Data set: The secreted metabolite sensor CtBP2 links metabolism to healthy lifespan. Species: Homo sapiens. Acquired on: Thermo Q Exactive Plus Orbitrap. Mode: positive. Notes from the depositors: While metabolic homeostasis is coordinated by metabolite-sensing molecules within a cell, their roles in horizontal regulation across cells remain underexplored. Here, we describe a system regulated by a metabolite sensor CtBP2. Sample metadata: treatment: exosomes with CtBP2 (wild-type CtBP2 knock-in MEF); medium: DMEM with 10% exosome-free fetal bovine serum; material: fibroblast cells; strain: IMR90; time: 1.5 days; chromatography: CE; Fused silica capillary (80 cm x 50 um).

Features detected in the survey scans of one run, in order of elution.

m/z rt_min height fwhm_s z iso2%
192.980 1.59 1.9e4 4 - -
132.958 1.59 1.6e4 3 - -
113.060 1.59 1.2e4 4 - -
69.113 1.60 5.7e4 5 - -
146.974 1.61 7.0e4 38 - -
160.990 1.61 5.6e4 36 - -
69.112 1.61 1.6e4 3 - -
113.060 1.63 1.6e4 5 - -
141.091 1.64 1.8e4 6 - -
69.113 1.66 5.6e4 5 - -
168.979 1.68 4.5e4 17 - -
182.958 1.68 1.7e4 47 - -
118.086 1.73 1.2e5 11 - -
61.028 1.74 1.1e5 8 - -
169.086 1.75 1.3e4 8 1 -
69.113 1.77 5.9e4 9 - -
88.112 1.77 3.4e4 18 - -
132.958 1.77 2.6e4 15 - -
113.060 1.77 1.4e4 6 - -
177.993 1.77 1.3e4 40 - -
163.977 1.77 1.3e4 23 - -
141.091 1.78 1.6e4 3 - -
196.003 1.78 1.2e4 50 - -
111.011 1.79 1.4e4 100 - -
205.143 1.79 1.6e4 100 - -
113.060 1.82 1.6e4 3 - -
65.060 1.86 1.3e5 23 - -
118.086 1.86 1.2e5 6 - -
74.060 1.86 2.0e4 100 - -
61.040 1.86 1.5e4 100 - -
391.283 1.86 3.4e4 101 - -
141.091 1.87 1.8e4 9 - -
166.986 1.88 1.5e4 40 - -
69.113 1.89 5.6e4 4 - -
191.972 1.89 1.6e4 49 - -
205.988 1.89 1.5e4 35 - -
178.964 1.89 1.3e4 51 - -
69.113 1.91 5.9e4 6 - -
196.974 1.91 1.7e4 44 - -
113.060 1.91 1.6e4 5 - -
157.086 1.93 1.7e4 100 - -
69.113 1.94 5.6e4 2 - -
101.060 1.94 1.7e4 30 - -
169.086 1.94 1.3e4 3 - -
132.958 1.95 3.3e4 9 1 -
164.948 1.95 1.7e4 38 - -
69.112 1.96 1.7e4 2 - -
69.113 1.97 5.9e4 4 - -
113.060 1.98 1.6e4 6 - -
99.044 1.99 1.5e4 66 - -
118.086 2.00 1.2e5 11 - -
141.091 2.02 1.8e4 8 - -
169.086 2.02 1.3e4 11 - -
69.113 2.03 6.1e4 9 - -
69.112 2.04 1.8e4 8 - -
158.117 2.04 1.6e4 100 - -
118.086 2.11 1.2e5 4 - -
88.112 2.11 3.5e4 18 - -
132.958 2.11 2.3e4 3 - -
168.979 2.11 5.8e4 20 - -
181.987 2.12 5.0e4 99 - -
113.060 2.13 1.4e4 4 - -
73.065 2.14 5.2e4 37 - -
132.958 2.17 2.1e4 4 - -
141.091 2.18 1.9e4 12 - -
160.990 2.19 3.2e4 33 - -
113.060 2.19 1.3e4 4 1 -
118.086 2.20 1.3e5 6 - -
132.958 2.21 2.2e4 2 - -
74.096 2.22 5.9e4 44 - -
132.958 2.25 2.1e4 2 - -
142.068 2.28 1.3e4 100 - -
118.086 2.29 1.3e5 2 - -
69.113 2.29 6.0e4 24 - -
113.060 2.30 1.6e4 8 - -
118.086 2.31 1.2e5 3 - -
132.958 2.31 2.0e4 4 - -
101.060 2.32 1.6e4 70 - -
667.087 2.33 5.7e4 102 - -
132.958 2.36 2.3e4 6 - -
69.112 2.37 1.8e4 16 - -
169.086 2.37 1.2e4 9 - -
624.033 2.37 2.2e4 100 - -
118.086 2.40 1.3e5 13 - -
74.096 2.42 5.7e4 8 - -
77.023 2.43 1.8e4 100 - -
141.091 2.45 1.7e4 2 - -
113.060 2.45 1.5e4 9 1 -
162.969 2.45 1.3e4 18 - -
168.979 2.46 8.8e4 32 - -
164.984 2.46 4.6e4 14 - -
132.958 2.46 3.9e4 5 - -
136.953 2.46 2.3e4 51 - -
180.979 2.46 2.2e4 53 - -
182.995 2.46 2.2e4 14 - -
122.974 2.46 1.7e4 19 - -
148.973 2.46 1.4e4 18 - -
90.948 2.46 1.2e4 48 - -
74.096 2.47 5.9e4 30 1 -
169.086 2.51 1.2e4 5 - -
132.958 2.54 2.6e4 6 1 -
167.013 2.56 3.3e4 101 - -
69.112 2.56 1.8e4 3 - -
115.075 2.58 1.8e4 100 - -
169.086 2.59 1.3e4 9 - -
113.060 2.62 1.5e4 7 1 -
88.112 2.62 3.7e4 29 - -
215.128 2.63 2.2e4 100 - -
65.060 2.65 1.2e5 7 - -
141.091 2.65 1.8e4 10 - -
118.086 2.66 1.3e5 9 - -
73.065 2.67 5.3e4 43 - -
103.075 2.67 1.4e4 100 - -
132.958 2.68 2.8e4 5 - -
99.044 2.69 1.2e4 4 - -
69.113 2.71 6.0e4 14 - -
653.071 2.71 1.5e4 100 - -
118.086 2.72 1.3e5 3 - -
644.010 2.72 1.6e4 100 - -
65.060 2.74 1.3e5 11 - -
69.113 2.74 5.5e4 2 - -
113.060 2.75 1.6e4 4 - -
69.113 2.75 6.0e4 4 - -
118.086 2.80 1.3e5 4 - -
99.044 2.81 1.3e4 8 - -
113.060 2.81 1.6e4 3 - -
91.039 2.82 2.5e4 99 - -
201.112 2.84 2.0e4 100 - -
113.060 2.85 1.6e4 12 - -
118.086 2.86 1.3e5 8 - -
170.980 2.87 1.3e4 15 - -
65.060 2.91 1.5e5 5 - -
623.032 2.91 1.4e5 102 - -
141.091 2.92 1.9e4 9 - -
169.086 2.95 1.2e4 8 - -
83.085 2.96 1.3e4 100 - -
69.113 2.98 6.1e4 13 - -
132.958 2.99 2.5e4 2 - -
118.086 3.00 1.3e5 6 1 -
74.096 3.03 6.1e4 8 - -
73.065 3.03 5.2e4 13 - -
99.044 3.04 1.4e4 16 - -
141.091 3.06 1.8e4 6 - -
84.960 3.07 2.7e4 98 - -
65.060 3.08 1.4e5 13 - -
113.060 3.10 1.3e4 3 - -
87.080 3.12 4.2e4 100 - -
169.086 3.12 1.3e4 5 - -
168.979 3.15 7.3e4 29 1 -
69.113 3.15 6.1e4 12 - -
74.096 3.15 6.0e4 10 - -
88.112 3.15 3.5e4 12 - -
169.086 3.15 1.2e4 5 - -
118.086 3.16 1.4e5 5 - -
122.096 3.16 1.7e4 100 - -
141.091 3.17 1.6e4 3 - -
113.060 3.17 1.4e4 6 - -
711.155 3.24 1.1e5 3 - -
669.174 3.24 9.8e4 3 - -
879.241 3.24 9.4e4 2 1 -
753.134 3.24 9.2e4 2 - -
879.907 3.24 9.0e4 2 - -
837.095 3.24 7.3e4 3 - -
586.212 3.24 7.3e4 3 - -
823.267 3.24 6.8e4 2 1 -
795.115 3.24 6.4e4 2 - -
69.631 3.24 6.0e4 3 - -
585.213 3.24 4.7e4 3 - -
879.076 3.24 4.1e4 3 - -
850.587 3.24 3.6e4 2 1 -
78.960 3.24 2.5e4 2 - -
302.368 3.24 1.8e4 2 - -
279.971 3.24 1.7e4 2 - -
149.002 3.24 1.4e4 23 - -
88.289 3.24 1.4e4 2 - -
83.735 3.24 1.4e4 2 - -
74.295 3.24 1.3e4 2 - -
69.742 3.24 1.3e4 2 - -
713.650 3.25 1.4e5 3 - -
629.690 3.25 1.2e5 4 - -
796.114 3.25 1.2e5 3 1 -
754.133 3.25 1.1e5 3 1 28
714.649 3.25 1.0e5 4 - -
670.174 3.25 1.0e5 3 1 26
851.920 3.25 9.0e4 2 1 23
712.154 3.25 8.9e4 3 1 33
60.524 3.25 8.7e4 2 - -
627.194 3.25 8.5e4 2 - -
838.094 3.25 8.2e4 3 1 35
823.934 3.25 8.1e4 2 1 12
628.193 3.25 6.9e4 4 - -
851.252 3.25 6.6e4 2 1 70
881.074 3.25 5.2e4 3 - -
852.585 3.25 5.2e4 3 - -
824.600 3.25 4.9e4 3 1 44
880.075 3.25 4.5e4 3 - -
795.280 3.25 3.6e4 2 - -
795.946 3.25 3.3e4 3 - -
69.853 3.25 2.4e4 3 - -
823.601 3.25 2.4e4 3 - -
